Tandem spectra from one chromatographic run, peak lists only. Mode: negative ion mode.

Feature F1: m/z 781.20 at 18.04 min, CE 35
661.01:999 719.37:250 762.02:162 741.49:121

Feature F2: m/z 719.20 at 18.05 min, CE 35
379.21:999 341.29:330 377.15:272 439.12:64

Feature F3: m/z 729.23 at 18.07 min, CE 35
386.14:999 385.28:477 708.39:212 506.04:127 446.18:125 683.10:101 347.14:101 667.94:98 609.28:78 447.34:73 471.22:52 504.88:47 387.28:38 592.86:36

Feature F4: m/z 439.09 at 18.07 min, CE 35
258.94:999 341.16:943 421.13:761 393.16:380 276.97:255 161.00:216 178.88:107 143.02:98 409.08:93 280.89:70 333.12:68 379.19:62 365.35:62 392.26:61 288.84:59 394.18:48 411.26:41 165.15:30 173.07:24 231.14:24 293.15:20 218.99:20 366.49:18 275.85:16 131.27:16 318.95:15 151.25:14

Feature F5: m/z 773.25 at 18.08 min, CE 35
689.11:999 431.26:618 699.18:511 728.75:475

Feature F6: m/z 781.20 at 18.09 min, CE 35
707.18:999 439.12:784 633.77:701 463.53:630 761.47:256

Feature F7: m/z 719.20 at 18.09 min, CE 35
598.89:999 377.46:618 630.66:576 378.24:506 467.39:200 684.53:148

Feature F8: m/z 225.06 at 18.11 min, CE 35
179.01:999 177.18:12 207.03:10

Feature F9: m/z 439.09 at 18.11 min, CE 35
259.10:999 341.28:986 421.19:710 277.15:516 393.30:194 161.09:191 394.19:184 349.17:152 178.95:83 395.37:81 439.10:78 397.27:69 376.78:51 362.52:46 379.14:46 263.04:44 392.18:41 286.82:40 257.20:33 326.93:32 411.27:30 323.15:25 232.89:22 142.79:21 272.09:20 217.30:19 422.17:17 365.54:17

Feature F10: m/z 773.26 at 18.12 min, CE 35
370.64:999 754.25:713 431.12:669

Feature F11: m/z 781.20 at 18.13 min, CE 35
457.25:999 761.11:975 707.39:227 629.64:144

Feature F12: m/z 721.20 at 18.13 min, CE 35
379.15:999 378.12:977 377.22:728 587.28:420 438.92:164 306.49:124

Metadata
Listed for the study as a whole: food metagenome, blank sample
Mass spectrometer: LTQ-FT (Thermo Fisher Scientific)
Sample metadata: food: Lactic acid bacteria beverages; organism: food metagenome
Data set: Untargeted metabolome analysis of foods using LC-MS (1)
